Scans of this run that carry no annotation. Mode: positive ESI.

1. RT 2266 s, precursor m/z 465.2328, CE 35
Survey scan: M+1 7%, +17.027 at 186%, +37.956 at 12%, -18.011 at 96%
MZ | rel_int
153.003 | 5
171.085 | 20
249.120 | 4
285.169 | 11
287.062 | 5
288.903 | 4
297.136 | 4
301.088 | 10
302.265 | 7
303.190 | 62
314.771 | 5
318.375 | 4
319.034 | 25
333.135 | 21
342.182 | 5
360.410 | 12
374.732 | 4
399.290 | 7
400.914 | 4
411.089 | 7
419.285 | 8
420.228 | 4
421.102 | 9
429.288 | 19
447.294 | 100
448.248 | 4
449.902 | 6
456.404 | 5

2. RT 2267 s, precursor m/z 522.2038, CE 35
MZ | rel_int
161.857 | 8
162.955 | 9
188.048 | 9
204.203 | 11
210.084 | 11
263.188 | 11
272.995 | 9
293.261 | 8
312.340 | 9
324.681 | 13
328.295 | 8
333.186 | 12
342.310 | 14
345.257 | 89
346.272 | 51
361.256 | 11
371.736 | 13
375.161 | 35
411.243 | 13
425.665 | 10
432.143 | 8
455.267 | 9
460.473 | 9
477.328 | 16
478.386 | 57
486.357 | 9
503.373 | 23
504.378 | 100

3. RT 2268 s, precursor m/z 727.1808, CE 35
MZ | rel_int
271.098 | 49
302.086 | 3
317.092 | 100
359.209 | 8
433.216 | 91
479.124 | 66
547.206 | 7
564.560 | 3
565.270 | 23
595.157 | 67
708.333 | 2
709.234 | 2

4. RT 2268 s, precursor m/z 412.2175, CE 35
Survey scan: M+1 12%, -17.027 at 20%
MZ | rel_int
132.978 | 3
144.963 | 3
150.038 | 2
162.931 | 3
203.088 | 3
233.027 | 18
248.996 | 8
250.190 | 3
258.289 | 5
259.002 | 14
262.956 | 53
280.179 | 3
290.978 | 3
294.245 | 12
295.078 | 94
316.896 | 7
322.138 | 18
323.255 | 10
325.090 | 2
349.007 | 7
353.276 | 3
366.669 | 3
367.275 | 8
368.265 | 2
393.219 | 8
393.828 | 4
394.763 | 100
403.033 | 3

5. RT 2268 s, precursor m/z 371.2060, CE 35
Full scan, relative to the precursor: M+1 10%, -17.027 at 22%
MZ | rel_int
133.174 | 4
153.062 | 5
173.110 | 5
177.082 | 6
189.198 | 2
191.197 | 8
193.055 | 3
201.094 | 2
202.196 | 2
203.088 | 9
209.031 | 100
217.120 | 3
225.119 | 3
259.224 | 2
300.827 | 3
326.236 | 2
327.258 | 4
335.337 | 7
338.909 | 6
341.243 | 6
342.257 | 3
343.226 | 7
351.337 | 3
352.306 | 7
353.178 | 39
354.079 | 5
355.192 | 3

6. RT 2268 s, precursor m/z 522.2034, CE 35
MZ | rel_int
188.121 | 11
210.227 | 11
211.063 | 13
274.056 | 18
306.127 | 15
324.950 | 17
333.327 | 17
342.421 | 15
345.184 | 74
346.223 | 47
360.129 | 15
375.156 | 21
389.400 | 12
407.693 | 14
417.423 | 12
418.353 | 11
441.199 | 13
443.920 | 14
447.174 | 11
457.880 | 13
460.026 | 29
476.166 | 25
477.293 | 26
478.406 | 43
486.359 | 11
503.090 | 14
504.241 | 100
513.517 | 15

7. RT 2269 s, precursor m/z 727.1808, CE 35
MZ | rel_int
271.082 | 32
272.159 | 9
302.096 | 3
317.118 | 100
318.121 | 47
359.079 | 7
360.097 | 3
433.117 | 55
434.163 | 22
479.079 | 54
480.196 | 47
547.364 | 5
548.340 | 5
565.126 | 22
566.223 | 12
595.148 | 49
596.198 | 23
709.273 | 3
710.122 | 2

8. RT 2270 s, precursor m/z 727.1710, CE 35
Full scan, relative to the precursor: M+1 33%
MZ | rel_int
271.178 | 14
302.149 | 2
317.155 | 100
359.206 | 7
433.151 | 22
479.130 | 69
547.217 | 6
565.108 | 18
595.226 | 18

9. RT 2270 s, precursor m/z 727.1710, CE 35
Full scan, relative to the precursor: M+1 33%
MZ | rel_int
271.100 | 13
272.106 | 3
317.122 | 100
318.154 | 37
359.103 | 7
360.204 | 3
433.125 | 24
434.190 | 6
461.309 | 2
479.125 | 59
480.102 | 31
547.159 | 7
548.188 | 5
565.143 | 21
566.206 | 11
595.158 | 20
596.175 | 8
709.409 | 3

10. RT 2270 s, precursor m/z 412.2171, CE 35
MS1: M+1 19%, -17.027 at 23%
MZ | rel_int
132.975 | 3
162.937 | 3
203.033 | 3
232.240 | 3
233.027 | 16
240.921 | 3
249.191 | 12
258.059 | 4
258.863 | 23
262.882 | 42
282.291 | 2
294.913 | 100
316.959 | 7
322.329 | 18
323.221 | 12
349.131 | 4
365.944 | 2
367.089 | 9
371.080 | 2
375.803 | 2
393.405 | 12
394.213 | 27
394.950 | 65

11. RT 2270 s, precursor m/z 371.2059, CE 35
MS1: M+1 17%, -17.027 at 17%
MZ | rel_int
133.040 | 2
152.967 | 3
173.148 | 5
191.183 | 8
193.134 | 2
202.932 | 2
209.114 | 100
224.963 | 2
249.197 | 4
281.324 | 2
309.157 | 2
324.945 | 3
327.165 | 2
327.948 | 3
335.296 | 2
339.083 | 3
343.168 | 2
351.205 | 2
352.303 | 7
353.168 | 22
354.232 | 4
356.171 | 3

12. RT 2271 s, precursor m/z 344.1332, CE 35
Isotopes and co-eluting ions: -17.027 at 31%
MZ | rel_int
147.051 | 11
162.981 | 3
165.002 | 100
182.065 | 4
240.120 | 7
290.311 | 4
297.181 | 2
299.938 | 6
300.997 | 2
303.195 | 2
307.993 | 4
308.941 | 8
316.219 | 3

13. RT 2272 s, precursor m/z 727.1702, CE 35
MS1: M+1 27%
MZ | rel_int
271.111 | 3
302.014 | 3
317.126 | 100
359.244 | 6
433.205 | 4
461.314 | 2
479.090 | 68
547.136 | 7
565.208 | 15
595.202 | 4

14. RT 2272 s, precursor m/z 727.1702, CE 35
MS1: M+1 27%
MZ | rel_int
271.119 | 3
302.107 | 2
317.159 | 100
318.237 | 4
359.163 | 7
433.215 | 5
461.265 | 3
479.121 | 70
480.235 | 4
547.226 | 7
565.093 | 20
595.152 | 5

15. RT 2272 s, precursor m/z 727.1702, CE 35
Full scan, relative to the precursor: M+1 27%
MZ | rel_int
271.073 | 2
272.157 | 4
302.098 | 3
303.118 | 2
317.063 | 100
318.144 | 82
319.111 | 50
359.189 | 6
360.151 | 8
361.240 | 4
433.164 | 5
434.105 | 5
435.306 | 3
479.104 | 41
480.105 | 64
481.140 | 58
523.032 | 2
547.329 | 3
548.329 | 8
549.282 | 5
565.122 | 7
566.178 | 19
567.231 | 18
596.245 | 7
597.377 | 2
710.374 | 3
711.095 | 3

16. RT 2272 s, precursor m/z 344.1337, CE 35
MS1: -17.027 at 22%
MZ | rel_int
147.051 | 6
162.940 | 3
164.936 | 72
240.045 | 3
298.301 | 4
300.236 | 5
308.073 | 4
308.984 | 5
326.707 | 100

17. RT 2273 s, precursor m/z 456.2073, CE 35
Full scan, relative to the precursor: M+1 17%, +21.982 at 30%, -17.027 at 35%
MZ | rel_int
145.003 | 9
162.920 | 17
245.056 | 2
257.093 | 5
263.112 | 5
289.241 | 4
293.250 | 3
294.134 | 2
302.974 | 6
306.671 | 3
320.315 | 27
321.025 | 83
338.845 | 100
356.147 | 2
411.237 | 5
426.103 | 4
437.299 | 5
438.295 | 23
439.130 | 10

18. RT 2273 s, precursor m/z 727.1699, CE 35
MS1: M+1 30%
MZ | rel_int
302.218 | 2
317.134 | 100
318.162 | 72
319.091 | 47
359.252 | 7
360.257 | 6
361.132 | 3
463.255 | 2
479.121 | 33
480.181 | 52
481.177 | 54
547.140 | 4
548.286 | 4
549.246 | 8
564.992 | 4
566.195 | 16
567.171 | 18
711.320 | 3

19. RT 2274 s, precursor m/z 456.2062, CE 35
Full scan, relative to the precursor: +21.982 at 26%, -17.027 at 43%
MZ | rel_int
144.965 | 10
162.906 | 24
176.784 | 3
208.999 | 2
257.116 | 2
262.984 | 6
289.131 | 7
293.331 | 5
294.180 | 2
302.979 | 12
304.165 | 3
305.273 | 3
318.190 | 2
320.289 | 21
320.902 | 100
327.249 | 2
338.325 | 24
339.025 | 92
370.315 | 2
410.135 | 4
411.200 | 5
412.189 | 2
420.471 | 3
426.226 | 3
437.283 | 10
438.202 | 19
438.950 | 17
447.283 | 4

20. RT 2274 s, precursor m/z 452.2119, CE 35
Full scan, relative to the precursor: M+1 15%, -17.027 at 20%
MZ | rel_int
133.110 | 19
144.105 | 15
151.164 | 7
169.091 | 7
248.932 | 17
252.022 | 5
270.195 | 29
272.016 | 15
276.970 | 9
288.132 | 91
289.150 | 7
290.178 | 4
294.797 | 5
306.145 | 11
362.144 | 11
370.856 | 5
389.263 | 8
398.970 | 44
406.664 | 6
408.002 | 5
415.264 | 4
416.343 | 20
417.092 | 100
433.388 | 21
434.208 | 87
435.207 | 9
442.502 | 5
443.337 | 6

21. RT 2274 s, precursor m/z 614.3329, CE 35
MZ | rel_int
267.225 | 11
323.151 | 17
366.198 | 62
384.313 | 15
416.971 | 25
439.096 | 18
448.752 | 18
451.101 | 24
452.410 | 29
466.805 | 15
480.468 | 11
481.347 | 59
482.276 | 61
489.786 | 17
493.568 | 17
497.479 | 19
515.461 | 11
548.211 | 16
552.385 | 16
564.612 | 23
570.121 | 10
578.451 | 19
579.427 | 10
595.311 | 27
596.387 | 100
597.360 | 13
601.114 | 14
604.705 | 20

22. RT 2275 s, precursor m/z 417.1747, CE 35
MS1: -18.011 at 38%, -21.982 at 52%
MZ | rel_int
123.165 | 8
151.117 | 5
168.985 | 17
194.025 | 4
211.068 | 8
213.033 | 4
237.115 | 7
248.947 | 4
254.137 | 7
255.077 | 18
276.967 | 22
285.227 | 7
302.327 | 7
335.083 | 5
337.287 | 7
341.206 | 5
342.184 | 4
371.083 | 27
372.400 | 4
373.188 | 6
376.146 | 4
381.099 | 14
384.263 | 4
385.142 | 6
387.128 | 4
389.081 | 7
399.158 | 100
408.043 | 10

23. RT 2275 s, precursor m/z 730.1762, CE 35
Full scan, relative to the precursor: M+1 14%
MZ | rel_int
303.247 | 3
317.100 | 100
318.088 | 72
319.139 | 69
320.192 | 7
359.179 | 8
360.256 | 6
361.274 | 6
461.089 | 3
463.207 | 2
479.153 | 34
480.203 | 49
481.150 | 85
482.073 | 14
548.235 | 2
549.189 | 10
550.213 | 2
565.065 | 9
566.454 | 15
567.154 | 32
568.072 | 5
693.075 | 3
711.264 | 7
712.240 | 4

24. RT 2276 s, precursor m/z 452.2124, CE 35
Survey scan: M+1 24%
MZ | rel_int
133.102 | 11
144.098 | 6
146.989 | 3
151.081 | 8
169.096 | 6
204.947 | 3
231.072 | 3
248.914 | 15
252.242 | 4
270.217 | 23
272.339 | 10
277.011 | 9
288.194 | 41
289.181 | 3
290.265 | 6
306.307 | 10
343.017 | 5
353.205 | 3
361.945 | 6
371.206 | 5
374.293 | 3
389.130 | 3
399.190 | 20
407.328 | 3
416.188 | 12
416.919 | 100
433.471 | 20
434.244 | 46

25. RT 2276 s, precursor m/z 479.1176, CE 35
MZ | rel_int
317.096 | 100

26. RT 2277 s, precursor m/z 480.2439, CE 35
MZ | rel_int
151.141 | 2
317.102 | 39
318.104 | 100
398.944 | 2
462.344 | 4

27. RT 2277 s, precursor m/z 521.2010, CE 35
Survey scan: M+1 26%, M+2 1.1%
MZ | rel_int
160.885 | 28
161.933 | 7
163.012 | 23
186.922 | 9
209.219 | 6
217.079 | 8
272.078 | 7
273.136 | 16
279.209 | 9
311.045 | 10
315.103 | 9
323.324 | 9
341.277 | 21
343.071 | 10
345.250 | 100
359.246 | 27
388.480 | 16
417.295 | 21
435.149 | 17
446.078 | 8
447.758 | 8
475.187 | 10
477.249 | 28
485.181 | 8
490.311 | 9
502.660 | 42
503.355 | 57
511.850 | 19

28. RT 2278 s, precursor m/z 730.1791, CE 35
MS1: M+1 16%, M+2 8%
MZ | rel_int
302.115 | 3
304.008 | 3
317.114 | 97
318.135 | 100
319.107 | 75
320.092 | 22
359.221 | 7
360.172 | 6
361.275 | 6
427.322 | 3
463.120 | 5
479.158 | 34
480.192 | 55
481.140 | 90
482.201 | 25
549.179 | 12
550.192 | 6
565.201 | 10
566.112 | 8
567.097 | 33
568.146 | 13
663.161 | 2
693.134 | 2
711.099 | 7
711.807 | 4
712.615 | 3

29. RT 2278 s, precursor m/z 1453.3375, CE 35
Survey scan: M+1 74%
MZ | rel_int
1320.563 | 100

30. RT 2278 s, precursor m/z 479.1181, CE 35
MZ | rel_int
317.097 | 100

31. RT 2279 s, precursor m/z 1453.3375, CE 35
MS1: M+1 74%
MZ | rel_int
627.587 | 50
1017.625 | 63
1227.499 | 100

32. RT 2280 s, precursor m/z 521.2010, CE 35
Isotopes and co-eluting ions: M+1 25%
MZ | rel_int
161.068 | 5
163.108 | 6
203.195 | 4
208.248 | 5
216.996 | 4
233.059 | 3
261.145 | 4
272.145 | 5
273.055 | 13
311.233 | 19
315.187 | 4
317.192 | 6
323.095 | 18
341.136 | 19
345.255 | 100
358.945 | 34
376.795 | 4
388.257 | 4
390.289 | 4
391.285 | 5
417.361 | 6
454.982 | 6
461.331 | 5
477.175 | 8
485.076 | 6
502.340 | 11
503.331 | 42
507.760 | 6

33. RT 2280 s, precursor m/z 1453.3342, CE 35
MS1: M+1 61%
MZ | rel_int
864.537 | 100

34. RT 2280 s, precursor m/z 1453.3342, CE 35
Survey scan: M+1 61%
MZ | rel_int
1012.904 | 15
1203.735 | 100

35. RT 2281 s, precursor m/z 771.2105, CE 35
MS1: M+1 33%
MZ | rel_int
271.099 | 100

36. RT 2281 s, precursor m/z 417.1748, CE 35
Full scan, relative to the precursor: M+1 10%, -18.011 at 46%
MZ | rel_int
127.109 | 13
133.161 | 9
151.024 | 15
168.969 | 17
237.167 | 6
248.980 | 5
255.022 | 25
265.240 | 6
268.150 | 7
277.079 | 28
291.229 | 7
302.352 | 10
314.804 | 9
319.096 | 12
335.367 | 7
341.000 | 6
357.091 | 6
371.284 | 25
372.747 | 10
374.714 | 5
376.133 | 7
379.075 | 8
380.345 | 7
381.319 | 21
398.329 | 39
399.128 | 100
402.967 | 7
407.926 | 6

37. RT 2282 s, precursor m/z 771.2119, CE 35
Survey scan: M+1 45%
MZ | rel_int
271.076 | 100

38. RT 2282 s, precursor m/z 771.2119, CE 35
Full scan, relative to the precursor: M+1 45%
MZ | rel_int
271.079 | 100
272.081 | 15

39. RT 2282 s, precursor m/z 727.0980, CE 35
MZ | rel_int
302.186 | 3
317.093 | 100
359.122 | 7
461.237 | 2
479.114 | 63
547.119 | 7
565.075 | 16

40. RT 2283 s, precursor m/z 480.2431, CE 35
MZ | rel_int
317.092 | 44
318.102 | 100
399.031 | 2
462.309 | 2

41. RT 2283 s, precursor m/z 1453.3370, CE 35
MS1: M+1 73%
MZ | rel_int
780.177 | 100
1256.399 | 65
1306.093 | 18

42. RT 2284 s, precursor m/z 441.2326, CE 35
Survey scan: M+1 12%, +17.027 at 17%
MZ | rel_int
129.037 | 11
192.140 | 19
193.023 | 8
231.142 | 7
275.998 | 9
279.122 | 44
287.252 | 12
291.277 | 7
295.136 | 7
302.249 | 9
308.831 | 87
314.140 | 23
321.223 | 9
332.125 | 25
339.379 | 9
352.736 | 13
359.239 | 11
387.098 | 15
396.131 | 9
397.135 | 100
404.351 | 12
405.181 | 18
409.175 | 7
422.271 | 49
423.157 | 83
423.909 | 8
431.238 | 15
432.879 | 10

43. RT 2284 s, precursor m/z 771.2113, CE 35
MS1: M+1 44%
MZ | rel_int
271.102 | 100
272.076 | 16

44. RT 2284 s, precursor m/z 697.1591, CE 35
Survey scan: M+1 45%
MZ | rel_int
287.050 | 100
329.176 | 10
369.450 | 2
437.420 | 3
449.163 | 84
467.241 | 2
505.305 | 2
517.051 | 3
521.280 | 2
534.271 | 3
535.218 | 20
588.273 | 3
665.456 | 3
678.466 | 6
679.518 | 6
684.815 | 3

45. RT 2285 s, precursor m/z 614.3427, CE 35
MZ | rel_int
358.369 | 15
365.174 | 9
366.236 | 8
386.303 | 9
435.025 | 8
438.285 | 12
450.199 | 9
452.139 | 17
453.999 | 11
481.315 | 29
482.458 | 20
484.428 | 8
491.430 | 8
525.364 | 23
526.063 | 12
549.126 | 8
550.886 | 9
557.501 | 11
569.132 | 9
570.050 | 20
577.746 | 17
587.257 | 18
593.045 | 8
595.556 | 15
596.460 | 100
597.960 | 15
604.634 | 9
606.184 | 8

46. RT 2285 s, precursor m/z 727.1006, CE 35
MZ | rel_int
317.125 | 100
359.193 | 8
479.083 | 64
547.262 | 7
565.159 | 16

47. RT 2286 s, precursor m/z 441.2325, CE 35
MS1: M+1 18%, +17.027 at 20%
MZ | rel_int
129.001 | 30
146.983 | 58
192.159 | 33
212.975 | 11
278.019 | 19
279.047 | 83
294.811 | 30
296.167 | 15
309.107 | 89
314.380 | 12
332.066 | 27
332.719 | 15
357.287 | 15
361.084 | 11
367.970 | 17
370.174 | 12
375.424 | 24
387.205 | 13
394.215 | 13
395.175 | 21
396.923 | 91
404.401 | 12
405.110 | 13
417.265 | 14
422.293 | 100
423.315 | 81
424.373 | 29
431.790 | 24

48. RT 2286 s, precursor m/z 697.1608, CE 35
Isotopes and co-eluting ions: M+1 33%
MZ | rel_int
287.087 | 100
329.272 | 7
344.148 | 4
358.239 | 3
387.315 | 3
448.496 | 14
449.230 | 67
482.081 | 3
516.258 | 5
517.186 | 8
520.104 | 2
521.583 | 3
533.353 | 8
534.470 | 7
535.292 | 17
564.317 | 2
591.338 | 4
619.280 | 2
621.291 | 4
649.442 | 4
652.394 | 4
660.449 | 6
665.556 | 5
668.678 | 4
678.012 | 3
678.733 | 15
679.500 | 5
680.742 | 2

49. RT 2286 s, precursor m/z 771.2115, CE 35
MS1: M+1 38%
MZ | rel_int
271.112 | 100
272.075 | 71
273.146 | 14

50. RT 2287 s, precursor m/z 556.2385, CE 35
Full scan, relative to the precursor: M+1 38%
MZ | rel_int
217.099 | 8
249.164 | 15
256.236 | 6
324.305 | 13
330.104 | 8
334.964 | 18
341.659 | 16
351.092 | 15
376.413 | 11
378.945 | 8
395.208 | 36
414.211 | 19
425.244 | 11
453.484 | 27
454.237 | 9
455.310 | 9
471.118 | 100
472.442 | 12
477.487 | 8
511.495 | 17
513.103 | 33
520.722 | 22
524.636 | 11
538.331 | 19
539.203 | 39
539.861 | 8
545.264 | 10
547.530 | 8

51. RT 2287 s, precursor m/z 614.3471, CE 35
MZ | rel_int
274.207 | 7
276.242 | 12
341.245 | 12
357.309 | 6
366.195 | 8
397.336 | 9
412.400 | 13
415.155 | 8
434.238 | 6
446.508 | 8
452.339 | 13
454.266 | 6
460.213 | 7
479.451 | 7
481.473 | 11
482.314 | 20
493.174 | 10
498.040 | 8
515.038 | 7
525.513 | 46
570.365 | 9
576.474 | 7
578.382 | 9
587.114 | 12
588.367 | 9
596.363 | 100
597.168 | 10
598.321 | 9

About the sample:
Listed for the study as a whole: Petroselinum crispum, blank sample
Mass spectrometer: LTQ-FT (Thermo Fisher Scientific)
Run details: organism: Petroselinum crispum; tissue: shoot; treatment: cultivation shelf grown; cultivar: Paramount
Study: LC-MS analysis of parsley
